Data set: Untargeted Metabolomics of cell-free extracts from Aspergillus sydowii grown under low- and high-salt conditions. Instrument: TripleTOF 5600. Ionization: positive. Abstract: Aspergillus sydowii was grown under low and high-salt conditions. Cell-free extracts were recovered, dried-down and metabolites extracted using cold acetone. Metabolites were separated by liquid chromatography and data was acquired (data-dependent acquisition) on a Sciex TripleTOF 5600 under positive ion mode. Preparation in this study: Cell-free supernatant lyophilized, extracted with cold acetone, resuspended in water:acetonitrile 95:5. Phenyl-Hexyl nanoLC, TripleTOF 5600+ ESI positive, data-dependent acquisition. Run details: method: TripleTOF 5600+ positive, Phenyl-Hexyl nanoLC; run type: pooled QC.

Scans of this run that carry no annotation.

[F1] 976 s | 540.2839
S [over 25%] at m/z 540.2840.
M [5 to 25%] at m/z 297.1104, 298.1128, 522.2844.
W [up to 5%] at m/z 202.1082, 216.1241, 253.1158, 271.1190, 279.0991, 295.0920, 299.1203, 315.1151, 326.2016, 369.1407, 453.2525, 481.2632, 504.2744, 522.2490.

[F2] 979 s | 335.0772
S [over 25%] at m/z 167.0339, 168.0421, 207.0681, 299.2041, 317.2103, 335.0784.
M [5 to 25%] at m/z 147.0794, 151.1136, 205.1284, 220.1774, 253.1935, 271.2037, 289.0885, 289.1778, 289.2159, 317.1056, 317.1780, 319.1868.

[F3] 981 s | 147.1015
S [over 25%] at m/z 61.0314, 89.0620.
W [up to 5%] at m/z 119.0863.

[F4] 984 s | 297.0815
S [over 25%] at m/z 279.2220, 281.0536.
M [5 to 25%] at m/z 251.2268, 261.2117.
W [up to 5%] at m/z 135.1182, 162.1347, 165.1242, 166.1363, 167.1481, 180.1447, 223.1474, 239.1747, 243.1993, 248.9867, 265.0210, 277.2129, 279.1210, 279.1281.

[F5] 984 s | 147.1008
S [over 25%] at m/z 61.0312, 89.0623.
M [5 to 25%] at m/z 119.0866.
W [up to 5%] at m/z 59.0519.

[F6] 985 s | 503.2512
S [over 25%] at m/z 120.0570, 503.2477.
M [5 to 25%] at m/z 202.1343, 369.2018.
W [up to 5%] at m/z 79.0583, 123.1152, 123.1232, 125.1120, 146.0691, 230.1500, 237.1599, 281.0557, 369.1804, 456.2551, 485.2771.

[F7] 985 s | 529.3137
S [over 25%] at m/z 429.2271, 529.3120.
M [5 to 25%] at m/z 389.1836.
W [up to 5%] at m/z 220.0803, 260.1109, 260.1227, 342.1933, 360.1902, 382.1939, 382.2196, 382.2343, 389.2041, 429.2745, 473.2409, 473.2716, 482.3051, 482.3318, 511.3140.

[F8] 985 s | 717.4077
S [over 25%] at m/z 369.1563, 387.1685.
M [5 to 25%] at m/z 229.0382, 241.0712, 267.0685, 269.0678, 287.0786, 351.1455.
W [up to 5%] at m/z 140.9847, 156.9806, 170.9968, 185.0125, 197.0486, 199.0230, 268.0696, 270.0797, 367.1551, 386.1583.

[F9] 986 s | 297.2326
S [over 25%] at m/z 279.2224, 281.0524, 297.2354.
M [5 to 25%] at m/z 251.2270, 265.0310, 277.2185.
W [up to 5%] at m/z 127.1077, 133.0652, 150.1397, 151.1135, 151.1470, 152.1174, 171.0946, 233.2246, 243.2033, 261.2238, 277.2353, 279.2496.

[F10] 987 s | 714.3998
S [over 25%] at m/z 266.0636, 267.0681, 349.1457, 366.1524, 367.1564, 384.1731, 385.1675.
M [5 to 25%] at m/z 227.0391, 253.0533, 332.1401, 348.1412, 438.1707, 478.1985, 560.2684.
W [up to 5%] at m/z 226.0398, 238.0666, 284.0731, 350.1495.

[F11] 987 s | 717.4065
S [over 25%] at m/z 369.1564, 387.1691.
M [5 to 25%] at m/z 185.0113, 229.0363, 269.0706, 287.0791, 351.1518.
W [up to 5%] at m/z 170.9984, 195.0285, 197.0441, 199.0281, 228.0396, 241.0758, 267.0703, 268.0749, 349.1516, 350.1554, 368.1571.

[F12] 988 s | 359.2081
S [over 25%] at m/z 271.2605, 277.2194, 295.2261, 323.0269, 341.1144.
M [5 to 25%] at m/z 143.0943, 158.0652, 182.0758, 195.1331, 197.0693, 229.0374, 267.0780, 269.0854, 271.1491, 323.1725, 324.2196, 339.1788, 341.1904.

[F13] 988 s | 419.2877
S [over 25%] at m/z 206.1167, 383.2064, 401.2183, 419.2827.
M [5 to 25%] at m/z 85.1028, 149.0190, 157.0856, 171.1017, 178.0827, 213.1114, 227.1259, 231.1248, 240.1972, 245.1398, 263.1825, 373.1899, 383.2338.
W [up to 5%] at m/z 216.1192.

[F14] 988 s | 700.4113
S [over 25%] at m/z 369.1942, 370.1982.
W [up to 5%] at m/z 211.0623, 223.1004, 251.0963, 252.0957, 299.2287, 317.2409, 333.1761, 334.1709, 351.1803, 352.1870, 353.2162, 369.0220, 370.1497, 387.2116, 388.2119, 682.4203.

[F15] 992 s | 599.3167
S [over 25%] at m/z 216.1230, 385.1966, 599.3129.
M [5 to 25%] at m/z 202.1033, 338.1967.
W [up to 5%] at m/z 123.1137, 159.0684, 229.1444, 242.1471, 284.1951, 298.2014, 300.1804, 345.1600, 369.1980, 370.1979, 385.2419, 467.2736, 552.3245.

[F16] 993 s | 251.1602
S [over 25%] at m/z 233.1342.
M [5 to 25%] at m/z 75.0276, 93.0704, 137.0952, 139.0398, 187.1130, 191.1073, 205.1197, 207.1044, 209.0837, 215.1118.
W [up to 5%] at m/z 111.0814, 117.0558, 119.0874, 129.0744, 133.0989, 153.0547, 159.1191.

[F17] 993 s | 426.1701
S [over 25%] at m/z 349.1486, 362.1559.
M [5 to 25%] at m/z 227.0399, 252.0522, 255.0333, 262.0619, 267.0689, 268.0511, 332.1366, 344.1507, 355.2565, 367.1518, 367.1844, 380.1581, 385.1745, 390.1516, 412.2885, 426.1656.

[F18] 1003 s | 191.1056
S [over 25%] at m/z 133.0650, 145.1033, 173.0944.
M [5 to 25%] at m/z 105.0356, 131.0946, 135.0809, 155.0856.
W [up to 5%] at m/z 69.0761, 71.0530, 91.0558, 121.0631, 121.0741, 145.1263.

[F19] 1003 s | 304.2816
S [over 25%] at m/z 304.2838.
M [5 to 25%] at m/z 113.0565, 286.2659.
W [up to 5%] at m/z 123.1143, 202.1080, 214.0898, 230.0897, 251.2128, 269.1995, 286.1863.

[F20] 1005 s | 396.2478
S [over 25%] at m/z 172.1334, 197.1276, 396.2524.
M [5 to 25%] at m/z 338.2541, 350.1561, 378.2579.
W [up to 5%] at m/z 116.0706, 172.1567, 223.0910, 225.1229, 278.0782, 284.2010, 296.1975, 308.1517, 317.0732, 350.1837, 364.1993, 387.7046.

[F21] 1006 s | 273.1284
S [over 25%] at m/z 273.1258.
M [5 to 25%] at m/z 163.1464, 190.9842, 255.0769, 255.2159.
W [up to 5%] at m/z 93.0706, 149.1297, 161.0951, 161.1282, 184.9858, 185.1413, 213.1665, 215.0456, 217.2012, 245.2297, 255.1058, 256.1164.

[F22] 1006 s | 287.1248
S [over 25%] at m/z 226.2158.
M [5 to 25%] at m/z 111.1191, 143.0917, 199.1674, 202.1032, 241.1325, 241.2369, 251.1722, 269.1877, 270.2449.
W [up to 5%] at m/z 223.1770, 227.0316, 227.1447, 233.1392, 241.1013, 243.1470, 269.0519, 270.1708.

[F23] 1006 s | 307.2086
S [over 25%] at m/z 217.1409, 219.1580, 245.1688, 247.1880, 265.1964, 289.1828.
M [5 to 25%] at m/z 91.0594, 109.0657, 136.1144, 149.0833, 164.1040, 192.1049, 220.1681, 231.1444, 271.1980, 279.1707, 289.1109, 289.1421.

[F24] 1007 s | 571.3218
S [over 25%] at m/z 371.2186, 571.3205.
M [5 to 25%] at m/z 324.2160.
W [up to 5%] at m/z 123.1168, 140.1436, 170.1178, 202.0952, 202.1094, 241.1462, 284.1986, 326.2016, 331.1707, 371.2500, 397.2363, 397.2546, 402.2226, 453.3159, 524.3258.

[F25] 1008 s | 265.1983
S [over 25%] at m/z 133.1004, 151.1110, 217.1401, 219.1569.
M [5 to 25%] at m/z 93.0699, 175.1150, 189.0945, 205.0694, 245.1686, 247.1109, 247.1358, 247.1853.
W [up to 5%] at m/z 69.0706, 91.0534, 145.0960, 157.1032, 247.2014, 247.2156.

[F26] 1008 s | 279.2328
S [over 25%] at m/z 149.0235.
M [5 to 25%] at m/z 205.0856, 279.2316.
W [up to 5%] at m/z 57.0720, 201.0467, 221.1496, 243.2125, 261.1493, 261.2140.

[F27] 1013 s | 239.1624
S [over 25%] at m/z 193.0452, 221.1726, 239.1618.
M [5 to 25%] at m/z 123.0104, 151.0383, 163.0745, 165.0139, 197.0700, 203.1891, 219.1413, 221.0859, 221.1493, 221.1918.
W [up to 5%] at m/z 161.1300, 163.0848, 165.1294, 211.1556, 221.1422.

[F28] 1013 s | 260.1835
S [over 25%] at m/z 217.1406, 219.1541.
M [5 to 25%] at m/z 91.0528, 173.0089, 190.1279, 197.1522, 225.0584, 225.1404, 260.1821.
W [up to 5%] at m/z 129.0668, 149.0814, 172.0536, 173.0210, 183.0557, 189.1160, 214.1805, 218.9063, 242.1100.

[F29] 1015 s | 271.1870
S [over 25%] at m/z 253.1938.
M [5 to 25%] at m/z 145.1081, 169.0882, 175.1475, 183.1233, 185.1128, 188.9899, 197.1347, 209.0313, 211.1514, 213.1651, 225.0582, 225.1493, 227.1829, 229.0911, 229.2099, 235.1749, 253.1152.

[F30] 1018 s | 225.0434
S [over 25%] at m/z 209.0297.
M [5 to 25%] at m/z 179.1291.
W [up to 5%] at m/z 123.0025, 133.1028, 137.1118, 151.0367, 151.1452, 161.1306, 179.0660, 183.0921, 183.9673, 189.1255, 193.0000, 197.0868, 207.0310, 207.1316, 208.0262, 211.0110.
